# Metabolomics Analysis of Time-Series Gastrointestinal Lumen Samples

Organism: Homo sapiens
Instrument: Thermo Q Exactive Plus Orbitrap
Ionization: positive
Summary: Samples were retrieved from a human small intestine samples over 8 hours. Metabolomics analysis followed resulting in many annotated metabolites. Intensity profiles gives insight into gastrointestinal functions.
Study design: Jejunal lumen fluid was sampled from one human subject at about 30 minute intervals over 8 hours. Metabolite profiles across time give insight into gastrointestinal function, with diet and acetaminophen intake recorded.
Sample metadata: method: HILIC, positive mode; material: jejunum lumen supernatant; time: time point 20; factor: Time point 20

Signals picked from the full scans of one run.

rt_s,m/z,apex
67,335.161,3.1e5
67,117.091,2.3e5
67,233.079,2.2e5
67,189.149,1.8e5
67,172.170,1.7e6
67,214.034,6.1e5
67,180.102,5.3e5
67,242.212,4.4e5
67,476.359,3.9e5
67,504.391,2.2e5
67,358.259,2.1e5
67,254.212,2.1e5
67,164.137,1.8e5
67,263.082,1.7e5
67,289.249,1.7e5
67,384.312,1.7e5
67,386.291,1.6e5
68,250.179,7.8e5
68,193.159,6.5e5
68,211.170,6.2e5
68,180.160,3.8e5
68,460.270,3.0e5
68,175.149,2.9e5
68,249.170,2.6e5
68,415.212,1.9e5
68,288.181,1.6e5
68,135.102,8.5e5
68,113.060,2.7e5
68,240.196,2.7e5
68,255.160,1.7e5
68,219.123,1.7e5
68,236.150,1.6e5
69,74.097,2.3e6
69,311.186,3.2e5
69,300.218,2.4e5
69,272.186,1.8e5
69,432.239,1.3e6
69,404.208,9.3e5
69,259.239,7.5e5
69,387.181,6.3e5
69,356.244,5.3e5
69,102.092,3.6e5
69,191.128,2.9e5
69,149.118,2.6e5
69,184.170,1.9e5
70,183.102,7.0e5
70,214.145,4.9e5
70,246.170,4.4e5
70,218.139,2.8e5
70,216.160,2.2e5
70,263.222,2.0e5
70,245.223,7.6e5
70,229.192,2.1e5
70,183.139,1.6e5
71,336.239,7.8e5
71,123.117,3.9e5
71,372.348,3.5e5
71,92.037,3.4e5
71,290.197,1.8e5
71,201.160,1.3e6
71,309.228,5.2e5
71,169.123,2.7e5
71,142.123,2.4e5
71,326.254,2.3e5
71,152.107,1.8e5
72,124.087,3.7e5
72,296.244,1.8e5
72,303.135,5.2e5
72,231.207,2.7e5
72,227.164,2.2e5
72,224.150,1.9e5
72,87.044,1.6e5
72,471.380,1.4e6
72,242.176,6.7e5
72,188.128,5.6e5
72,516.438,5.2e5
72,169.134,3.0e5
72,187.145,2.6e5
72,347.161,2.3e5
72,207.059,2.3e5
72,198.149,2.3e5
72,190.032,2.2e5
72,287.234,2.1e5
72,352.322,1.7e5
72,233.186,1.6e5
72,329.150,1.6e5
73,152.128,8.5e5
73,196.119,5.8e5
73,363.263,5.7e5
73,89.060,5.4e5
73,179.092,4.7e5
73,73.065,4.6e5
73,117.091,3.1e5
73,85.318,2.1e5
73,216.196,2.0e5
73,232.191,1.0e6
73,111.092,4.6e5
73,277.249,3.7e5
73,196.155,2.3e5
73,254.161,1.8e5
